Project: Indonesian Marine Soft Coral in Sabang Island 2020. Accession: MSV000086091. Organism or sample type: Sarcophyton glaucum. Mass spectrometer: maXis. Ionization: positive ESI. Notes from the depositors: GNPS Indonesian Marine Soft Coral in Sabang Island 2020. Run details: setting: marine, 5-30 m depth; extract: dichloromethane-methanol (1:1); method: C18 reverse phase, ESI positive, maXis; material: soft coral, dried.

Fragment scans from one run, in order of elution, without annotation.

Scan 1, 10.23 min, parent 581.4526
107.0593  2, 262.2416  2, 263.2409  1, 267.1975  2, 323.1888  6, 324.1910  2, 325.2029  19, 326.2079  3, 327.2193  11, 328.2196  2, 578.4257  4, 579.4367  41, 581.4529  100

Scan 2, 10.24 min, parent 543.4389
135.0925  7, 137.0731  6, 149.0732  22, 163.0899  5, 165.0702  100, 166.0742  11, 175.0915  7, 177.0710  14, 189.0727  7, 189.1083  6, 191.0876  15, 203.0893  18, 203.1258  7, 205.1048  14, 217.1053  8, 231.1208  19, 259.1568  8, 269.1783  7, 287.1885  16, 288.1928  5, 541.4216  5, 543.4369  5

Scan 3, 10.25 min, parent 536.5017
94.0365  4, 250.2384  8, 256.2494  4, 262.2393  100, 263.2421  20, 280.2507  18, 281.2543  4

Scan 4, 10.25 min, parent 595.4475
308.1978  4, 309.2080  84, 310.2133  30, 311.2189  4, 337.1684  9, 337.1985  3, 339.1805  5, 341.2000  11, 342.2029  4, 499.3747  3, 579.4371  3, 581.4193  3, 592.4079  3, 592.6765  5, 593.4496  9, 593.6742  3, 595.4467  100

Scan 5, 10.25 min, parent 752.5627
95.0574  6, 107.0592  5, 119.0613  6, 129.0305  4, 133.0777  5, 203.1624  11, 269.2141  6, 294.3046  8, 307.2883  11, 320.1392  6, 330.2698  5, 361.2654  100, 362.2686  26, 363.2740  4, 392.2854  32, 393.2903  6, 466.3232  4, 611.5395  8, 612.5440  6, 696.5220  4, 749.5567  27, 750.5595  17

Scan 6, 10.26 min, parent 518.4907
94.0364  4, 105.0420  4, 107.0594  6, 109.0766  6, 119.0628  6, 179.0483  4, 234.2106  4, 250.2358  9, 256.2507  7, 262.1689  5, 262.2393  100, 263.2411  44, 267.1469  3, 280.2513  17, 281.2081  4, 281.2504  12, 293.1245  3, 317.1672  5, 388.6513  5, 515.3547  14, 515.4064  6, 516.4155  8

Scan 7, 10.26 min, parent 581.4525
107.0578  5, 133.0779  3, 159.0944  3, 301.2055  7, 321.1715  6, 322.1748  8, 323.1861  27, 324.1913  8, 325.2035  20, 326.2097  4, 327.2194  10, 328.2228  3, 578.4243  69, 579.4353  94, 581.4517  100

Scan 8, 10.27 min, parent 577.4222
121.0754  1, 135.0944  1, 147.0936  1, 149.0728  1, 159.0941  1, 165.0695  1, 173.1100  1, 175.0937  1, 187.1290  1, 196.0755  1, 301.2060  3, 321.1721  16, 322.1762  3, 323.1869  6, 324.1912  1, 325.2043  2, 339.1813  3, 340.1860  1, 574.4420  1, 575.4322  1, 577.4211  100

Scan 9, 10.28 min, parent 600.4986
133.0779  8, 145.0787  7, 147.0966  8, 159.0943  8, 161.1115  7, 183.0994  6, 187.1299  7, 217.1037  7, 225.1464  9, 253.1826  9, 281.1775  14, 299.1895  13, 310.2149  6, 314.2375  17, 341.1976  24, 342.2005  8, 343.2173  9, 533.4517  8, 579.4383  27, 580.4390  17, 597.4480  100, 598.4515  63

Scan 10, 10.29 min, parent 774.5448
109.0747  5, 120.9416  27, 135.0911  5, 145.9747  8, 163.9874  73, 184.0539  10, 262.2385  7, 263.2432  7, 307.2891  24, 414.2699  5, 463.2165  22, 573.5406  5, 611.5408  11, 612.5456  5, 633.5197  36, 634.5242  23, 731.5014  95, 732.5035  58, 733.5055  13, 771.5719  13, 772.5801  17, 774.5446  100

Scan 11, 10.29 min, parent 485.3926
133.0778  10, 151.0904  6, 163.0881  5, 207.1093  4, 229.1421  5, 237.0906  6, 238.1009  5, 253.2013  5, 328.3508  7, 482.5512  5, 483.2169  7, 485.3911  100

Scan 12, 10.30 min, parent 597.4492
145.0780  8, 147.0945  6, 159.0956  9, 161.1111  5, 171.0948  5, 213.1098  5, 299.1879  7, 309.2083  18, 310.2145  15, 314.2350  7, 325.2039  9, 339.1823  12, 341.2012  28, 343.2119  8, 537.4210  4, 579.4366  21, 580.4424  9, 581.4329  5, 594.4596  8, 594.5522  5, 595.4432  76, 597.4506  100

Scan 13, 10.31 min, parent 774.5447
120.9409  26, 145.9763  8, 163.9872  77, 184.0550  12, 262.2387  5, 307.2890  22, 308.2912  6, 414.2690  7, 463.2170  18, 464.2262  6, 611.5392  11, 612.5353  5, 633.5239  41, 634.5237  18, 635.5266  5, 731.4984  96, 732.5034  50, 733.5085  11, 771.5597  8, 771.6239  7, 772.5798  16, 774.5433  100

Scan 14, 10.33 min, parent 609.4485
133.0773  1, 157.0793  1, 159.0963  1, 341.1998  2, 351.1828  1, 353.2007  18, 354.2035  4, 355.2116  1, 607.4603  1, 609.4483  100

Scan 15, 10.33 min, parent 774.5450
120.9415  30, 145.9752  8, 163.9867  68, 184.0540  8, 307.2882  22, 414.2731  5, 445.2633  6, 463.2157  21, 464.2196  6, 611.5349  12, 612.5463  7, 633.5221  35, 634.5273  22, 651.5345  7, 731.4999  100, 732.5060  54, 733.5085  12, 771.5687  12, 771.6294  9, 772.0618  8, 772.5802  19, 774.5444  97

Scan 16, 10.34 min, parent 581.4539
95.0568  1, 105.0429  1, 107.0591  1, 119.0611  1, 121.0769  1, 133.0777  1, 267.1952  1, 282.2658  1, 321.1740  1, 323.1891  7, 324.1915  1, 325.2025  8, 326.2080  2, 327.2162  5, 578.4252  5, 578.6627  1, 579.4374  27, 581.4529  100

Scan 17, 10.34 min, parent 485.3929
111.0516  4, 113.0702  5, 123.0558  7, 163.1262  5, 165.1076  5, 207.0859  4, 226.2057  4, 237.0890  4, 328.3517  5, 443.3135  4, 483.2483  5, 485.3916  100

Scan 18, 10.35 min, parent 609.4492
133.0773  1, 353.2001  20, 354.2039  5, 355.2117  1, 607.4371  1, 609.4490  100

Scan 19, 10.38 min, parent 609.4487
133.0760  1, 225.1494  1, 351.1845  2, 353.1992  25, 354.2032  5, 355.2127  1, 549.4295  2, 607.4321  11, 609.4486  100

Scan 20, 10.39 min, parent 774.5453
104.0795  6, 120.9406  25, 135.0926  7, 145.9764  9, 163.9870  67, 184.0538  12, 307.2887  19, 445.2630  6, 463.2179  20, 464.2214  9, 611.5405  10, 612.5405  5, 633.5209  37, 634.5283  15, 651.5342  5, 731.5015  100, 732.5064  46, 733.5090  11, 771.5615  8, 771.6198  10, 772.5721  20, 774.5444  90

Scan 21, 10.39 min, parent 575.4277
81.0416  1, 119.0611  2, 124.0572  1, 133.0808  1, 145.0809  2, 147.0915  3, 161.0739  2, 179.1258  1, 191.0122  4, 211.1279  2, 237.0956  2, 317.1947  2, 321.1713  6, 323.1883  7, 351.1676  5, 463.2977  22, 464.3034  7, 513.3854  1, 572.4224  1, 572.5065  4, 573.4467  13, 575.4259  100

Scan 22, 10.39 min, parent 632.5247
107.0593  10, 119.0570  7, 121.0759  6, 123.0548  6, 147.0936  6, 173.1124  6, 177.0709  6, 183.0991  8, 225.1479  10, 239.1668  6, 252.1095  6, 253.1810  6, 265.1636  8, 327.2200  25, 328.2267  8, 355.2148  5, 373.2275  5, 405.3043  5, 531.3947  7, 575.4212  5, 629.4713  100, 630.4773  68

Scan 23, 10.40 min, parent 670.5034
147.0940  5, 147.9910  9, 161.1134  5, 163.1259  4, 259.1171  7, 355.1777  7, 381.3412  5, 383.2147  5, 383.3614  4, 413.2427  5, 416.2549  4, 417.3027  6, 446.2485  7, 542.4935  10, 543.4956  5, 558.3759  22, 559.3771  7, 560.5009  8, 561.5005  4, 667.5068  38, 668.5294  29, 670.5026  100

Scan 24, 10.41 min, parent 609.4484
119.0608  1, 121.0765  2, 131.0613  1, 133.0776  3, 145.0790  2, 147.0941  2, 159.0948  3, 171.0965  2, 173.1127  2, 183.0978  2, 197.1138  2, 199.1303  2, 213.1479  2, 225.1494  3, 253.1812  2, 341.2007  2, 351.1868  3, 353.2000  31, 354.2027  8, 355.2141  2, 607.4338  12, 609.4480  100

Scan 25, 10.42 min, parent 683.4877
84.9992  3, 339.2248  4, 340.2334  3, 367.2157  10, 383.2481  10, 395.2463  3, 399.2412  20, 400.2456  11, 421.2831  5, 425.2701  3, 427.2390  39, 428.2456  14, 429.2475  3, 445.2563  3, 615.4926  3, 623.4700  9, 624.4720  4, 627.4885  2, 680.5323  9, 680.5724  6, 681.5160  21, 683.4895  100

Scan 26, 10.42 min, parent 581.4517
323.1884  13, 325.2041  30, 326.2084  5, 327.2174  4, 578.4302  6, 579.4380  100, 581.4514  74

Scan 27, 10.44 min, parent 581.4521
105.0441  3, 107.0586  4, 133.0778  6, 145.0780  6, 147.0941  6, 159.0959  5, 262.2408  8, 267.1974  3, 309.2054  3, 310.2627  3, 323.1872  12, 324.1879  3, 325.2029  30, 326.2065  10, 327.1807  6, 327.2186  7, 578.4222  19, 578.5057  9, 579.4369  89, 579.5093  8, 581.4524  100

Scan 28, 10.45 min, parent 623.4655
84.9983  19, 99.0153  10, 145.0800  7, 311.2086  12, 339.1824  24, 364.2840  10, 366.2316  12, 367.2178  16, 393.9643  10, 413.9696  8, 415.9655  11, 455.9807  9, 475.9898  14, 477.9836  30, 540.0043  65, 558.0173  19, 563.4436  24, 564.4467  13, 620.5309  27, 621.4506  12, 621.5291  9, 623.4655  100

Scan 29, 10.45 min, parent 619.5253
159.0964  5, 211.1327  5, 289.9304  5, 307.1846  5, 331.9445  6, 339.1844  19, 363.2767  43, 364.2825  11, 366.2282  7, 367.2156  8, 393.9628  12, 413.9705  7, 415.9669  8, 455.9784  6, 475.9869  12, 477.9846  19, 540.0030  51, 558.0172  23, 563.4407  14, 616.4901  11, 617.4820  17, 619.5279  100

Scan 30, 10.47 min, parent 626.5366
84.9992  19, 99.0171  5, 144.0785  6, 257.2364  3, 297.1960  6, 311.2115  10, 312.2139  4, 339.2401  3, 341.2003  4, 367.2183  4, 368.2215  4, 369.2302  6, 383.3598  3, 563.4407  6, 564.4435  3, 565.4626  4, 623.0309  14, 623.4646  35, 624.0393  6, 624.4694  17, 624.5209  24, 626.5356  100

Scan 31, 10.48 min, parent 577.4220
321.1720  2, 323.1866  1, 325.2038  1, 339.1806  1, 575.4089  2, 575.4636  2, 577.4212  100

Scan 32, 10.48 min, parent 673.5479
95.0579  6, 121.0775  4, 123.0913  3, 135.0929  5, 147.0937  9, 149.1108  5, 159.0947  4, 161.1113  5, 163.1266  5, 173.1133  3, 175.1297  6, 257.2139  3, 381.3424  10, 383.3616  4, 417.3006  7, 418.2680  4, 610.5123  7, 670.5058  6, 670.5629  21, 671.5164  8, 671.5618  14, 673.5392  100

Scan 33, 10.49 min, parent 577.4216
321.1724  2, 339.1848  1, 577.4216  100

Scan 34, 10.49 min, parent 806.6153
184.0532  1, 803.6263  2, 804.6302  1, 806.6157  100

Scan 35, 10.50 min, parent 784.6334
147.0936  4, 259.2281  19, 276.2558  100, 277.2596  21, 294.2673  10, 328.3103  19, 329.3151  6, 394.3588  4, 424.3728  14, 425.3754  6, 586.5527  30, 587.5568  14, 588.5689  10, 589.5738  4, 604.5646  16, 605.5668  10, 766.6230  10, 767.6329  5, 784.6254  4

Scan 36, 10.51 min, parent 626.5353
74.0653  13, 84.9989  13, 99.0157  9, 144.0789  4, 177.1435  3, 209.1734  3, 297.1947  4, 311.2100  8, 327.2191  4, 341.1993  4, 367.2144  13, 368.2221  4, 369.2289  4, 563.4386  7, 564.4459  3, 565.4583  5, 623.0312  11, 623.4629  66, 624.0319  4, 624.4677  51, 624.5126  18, 626.5352  100

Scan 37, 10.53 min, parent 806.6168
128.1179  1, 184.0533  1, 251.1137  1, 351.1683  1, 496.3290  1, 499.3391  3, 500.3455  1, 577.4105  1, 676.5728  1, 738.5748  3, 739.5742  2, 785.6151  1, 803.6132  4, 804.4544  1, 804.5226  1, 804.6078  2, 806.6171  100

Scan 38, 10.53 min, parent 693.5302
97.0741  1, 138.0763  1, 145.0769  1, 147.0936  1, 161.1122  1, 177.0708  1, 276.2175  1, 317.1665  1, 317.2406  1, 332.2842  1, 333.2654  1, 336.2594  1, 391.2830  1, 411.2662  4, 412.2700  1, 560.4967  1, 623.4499  1, 652.4829  1, 690.5241  2, 691.4735  2, 691.5519  2, 693.5305  100

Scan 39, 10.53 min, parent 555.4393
93.0412  21, 107.0585  21, 119.0596  21, 121.0770  20, 135.0923  21, 145.0788  27, 147.0925  20, 149.0744  31, 161.0741  20, 171.0951  21, 177.0685  30, 197.1121  23, 253.1830  24, 284.2823  28, 299.1891  20, 303.1822  100, 307.1876  26, 538.5150  38, 552.6129  58, 553.4199  26, 553.6097  30, 555.4343  68

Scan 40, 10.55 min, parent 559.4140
81.0398  2, 93.0411  2, 121.0755  2, 131.0624  2, 133.0772  2, 135.0925  2, 145.0793  3, 147.0934  2, 149.1090  2, 159.0955  3, 161.1102  2, 257.1751  2, 275.1906  2, 284.2856  2, 302.2712  2, 303.1813  50, 304.1855  9, 307.1924  7, 308.1946  3, 538.5120  3, 557.4515  10, 559.4206  100

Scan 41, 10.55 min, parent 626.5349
84.9994  20, 99.0164  19, 209.1741  3, 257.2350  3, 297.1939  5, 309.2067  3, 311.2118  12, 341.1980  4, 353.2036  4, 367.2165  15, 368.2197  3, 371.2460  4, 560.5009  29, 561.5037  7, 563.4437  5, 565.4595  6, 623.0341  20, 623.4647  65, 624.0370  7, 624.4673  40, 624.5107  18, 626.5377  100

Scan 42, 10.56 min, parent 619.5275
290.9176  3, 331.9464  4, 351.9528  3, 353.2030  2, 353.9493  2, 363.2805  46, 364.2830  16, 367.2171  5, 393.9666  5, 413.9657  3, 415.9701  3, 455.9812  6, 475.9938  5, 477.9847  12, 540.0042  29, 557.4518  4, 558.0148  12, 560.5013  4, 561.5007  2, 616.4931  7, 617.4719  15, 619.5281  100

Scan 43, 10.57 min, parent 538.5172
252.2548  11, 264.2549  100, 265.2581  21, 282.2665  16, 283.2708  4

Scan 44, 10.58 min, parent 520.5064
252.2536  13, 264.2553  100, 265.2592  20, 268.1935  3, 282.2665  17

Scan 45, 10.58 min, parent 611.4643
109.0740  1, 209.0999  1, 237.0940  1, 296.3168  2, 309.2072  1, 310.3055  2, 325.2014  1, 326.1992  1, 340.3065  1, 353.1975  3, 355.2158  20, 356.2178  4, 357.2312  8, 358.2325  2, 608.4435  2, 608.4908  2, 608.6693  7, 609.3402  2, 609.4485  9, 609.4836  12, 609.6783  2, 611.4642  100

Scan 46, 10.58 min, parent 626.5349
84.9990  7, 99.0174  12, 144.0814  4, 307.1918  4, 311.2098  6, 367.2166  8, 368.2163  5, 369.2284  3, 560.5001  74, 561.5040  20, 565.4557  6, 623.0322  13, 623.4633  100, 624.0299  7, 624.4697  54, 626.5351  83

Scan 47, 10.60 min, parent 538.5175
252.2544  11, 264.2551  100, 265.2582  23, 282.2669  18, 283.2685  3

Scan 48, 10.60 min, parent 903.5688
503.2408  9, 504.2438  4, 521.2517  6, 537.2466  17, 538.2546  31, 539.2585  8, 565.2435  28, 566.2476  13, 581.2739  9, 582.2828  3, 606.2454  4, 607.2558  18, 608.2552  8, 624.2576  10, 625.2656  93, 626.2693  36, 627.2724  8, 799.5590  3, 885.5592  23, 886.5597  19, 887.5601  6, 903.5681  100

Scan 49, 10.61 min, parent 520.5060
237.0977  4, 252.1211  3, 252.2545  10, 253.2592  3, 264.2538  100, 265.2587  30, 268.1924  14, 269.1988  4, 282.2648  15, 296.3149  3, 298.3410  3, 517.3677  8, 517.4454  3, 518.3589  5, 520.5062  4

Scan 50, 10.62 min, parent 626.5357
84.9994  11, 95.0568  4, 99.0165  18, 109.0743  3, 135.0931  3, 195.1561  3, 297.1979  3, 307.1949  5, 309.2079  3, 311.2120  11, 367.2163  7, 369.2310  6, 371.2452  8, 560.5023  13, 561.5024  4, 565.4600  5, 567.4700  3, 623.0311  17, 623.4642  44, 624.0311  6, 624.4716  25, 626.5359  100

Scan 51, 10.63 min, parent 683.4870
323.2238  5, 339.2192  12, 360.2797  6, 361.2836  4, 367.2160  3, 383.2488  25, 384.2518  8, 399.2439  92, 400.2471  25, 401.2451  4, 424.2792  14, 425.2823  6, 427.2444  6, 445.2552  6, 616.5283  10, 617.5361  7, 623.4647  6, 624.4629  3, 680.5277  37, 681.5293  21, 683.4869  100

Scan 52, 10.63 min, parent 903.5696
503.2394  8, 504.2424  6, 521.2508  8, 537.2460  23, 538.2531  31, 539.2549  11, 565.2434  34, 566.2472  19, 581.2737  13, 606.2381  6, 607.2569  17, 608.2570  15, 623.2853  5, 624.2567  11, 625.2664  97, 626.2698  44, 627.2733  10, 799.5571  6, 885.5617  25, 886.5676  19, 887.5684  7, 903.5683  100

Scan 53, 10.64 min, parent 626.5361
84.9993  18, 99.0165  10, 109.0745  3, 144.0793  4, 195.1575  3, 239.2219  3, 271.2495  3, 297.1958  3, 311.2083  10, 367.2134  4, 369.2328  12, 371.2459  5, 560.5007  6, 563.4345  3, 565.4557  6, 567.4634  5, 623.0373  14, 623.4639  16, 624.0291  5, 624.4682  15, 624.5197  12, 626.5358  100

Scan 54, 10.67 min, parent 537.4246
95.0583  3, 109.0762  2, 123.0904  3, 145.0774  3, 179.0479  4, 195.0833  2, 221.1008  2, 237.0964  3, 252.2543  3, 256.2510  5, 264.2553  35, 265.2574  8, 279.1799  4, 280.2504  4, 281.1745  3, 282.2658  13, 283.1935  3, 283.2644  3, 309.2123  3, 310.2060  2, 535.4276  10, 537.4259  100

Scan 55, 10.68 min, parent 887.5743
531.2375  8, 532.2394  4, 548.2401  5, 549.2491  10, 559.2346  10, 591.2595  100, 592.2629  40, 593.2665  7, 608.2606  18, 609.2702  68, 610.2740  27, 611.2765  5, 869.5651  10, 870.5670  7, 884.6229  4, 885.5561  4, 885.6357  5, 887.5726  39

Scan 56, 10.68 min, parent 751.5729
91.0270  1, 119.0591  1, 133.0806  1, 135.0929  1, 171.0953  2, 203.1621  2, 269.2123  1, 294.3044  3, 307.2909  3, 308.2928  1, 361.2653  20, 362.2680  4, 363.2744  1, 392.2841  6, 393.2900  1, 466.3320  1, 469.3083  3, 611.5406  2, 748.6346  2, 749.5169  1, 749.5814  2, 751.5739  100

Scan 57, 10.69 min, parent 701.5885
83.0557  33, 97.0732  77, 121.0746  26, 123.0929  22, 135.0934  26, 147.0947  58, 149.1104  53, 161.1116  60, 175.1288  28, 189.1442  25, 201.1432  34, 203.1618  36, 229.1794  28, 237.1323  24, 255.1953  83, 297.2457  29, 311.2625  77, 319.1758  25, 409.3750  100, 563.4395  27, 699.5432  22, 701.5867  44

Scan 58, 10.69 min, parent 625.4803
84.9989  7, 99.0164  10, 192.0927  6, 309.2054  5, 311.2099  8, 369.2315  69, 370.2357  16, 371.2410  5, 393.9615  3, 455.9810  4, 475.9894  3, 477.9850  5, 540.0055  13, 558.0117  4, 563.4420  3, 565.4615  7, 566.4647  4, 622.0276  87, 623.0319  22, 623.4615  12, 623.5155  6, 625.4797  100

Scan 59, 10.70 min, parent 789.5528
128.1192  2, 207.0847  3, 217.0686  2, 233.0682  2, 235.0809  2, 251.0762  2, 279.0733  11, 280.0763  3, 297.0838  8, 298.0913  2, 353.1490  3, 505.2792  2, 617.4029  5, 677.4277  3, 678.4368  2, 729.5310  10, 730.5334  6, 732.5349  2, 785.6228  2, 786.5887  14, 787.5967  12, 789.5511  100

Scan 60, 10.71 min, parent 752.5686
93.0419  3, 107.0585  3, 109.0740  5, 121.0756  5, 161.1117  4, 203.1615  11, 269.2126  4, 294.3039  8, 307.2881  9, 361.2650  48, 362.2698  17, 367.2003  3, 389.2941  4, 392.2846  16, 393.2850  3, 469.3065  8, 597.4438  5, 611.5383  6, 685.5498  4, 749.5701  8, 750.5798  4, 752.5754  100

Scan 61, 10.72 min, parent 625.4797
84.9993  9, 99.0162  15, 309.2047  3, 311.2105  7, 367.2178  5, 369.2327  18, 370.2346  4, 393.9605  5, 455.9822  4, 475.9897  3, 477.9862  4, 540.0048  15, 558.0192  4, 565.4568  9, 566.4561  4, 567.4665  4, 622.0289  89, 622.4613  3, 623.0348  22, 623.4663  16, 623.5205  9, 625.4804  100

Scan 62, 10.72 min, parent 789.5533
128.1198  2, 184.0536  2, 207.0849  2, 217.0708  1, 233.0633  3, 251.0771  2, 279.0735  15, 280.0776  2, 297.0854  11, 353.1494  4, 563.4540  2, 617.3990  5, 674.4617  2, 677.4258  7, 678.4286  3, 729.5269  13, 730.5381  4, 731.5478  1, 785.6479  2, 786.5919  16, 787.5942  9, 789.5518  100

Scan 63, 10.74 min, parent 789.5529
184.0560  1, 207.0829  3, 233.0660  5, 235.0827  2, 251.0794  4, 261.0620  5, 279.0720  22, 280.0766  3, 297.0851  14, 298.0881  2, 353.1566  2, 505.2733  2, 563.4603  3, 617.4019  5, 618.4083  3, 677.4236  3, 729.5353  12, 730.5319  7, 785.6235  2, 786.5897  15, 787.5906  11, 789.5522  100
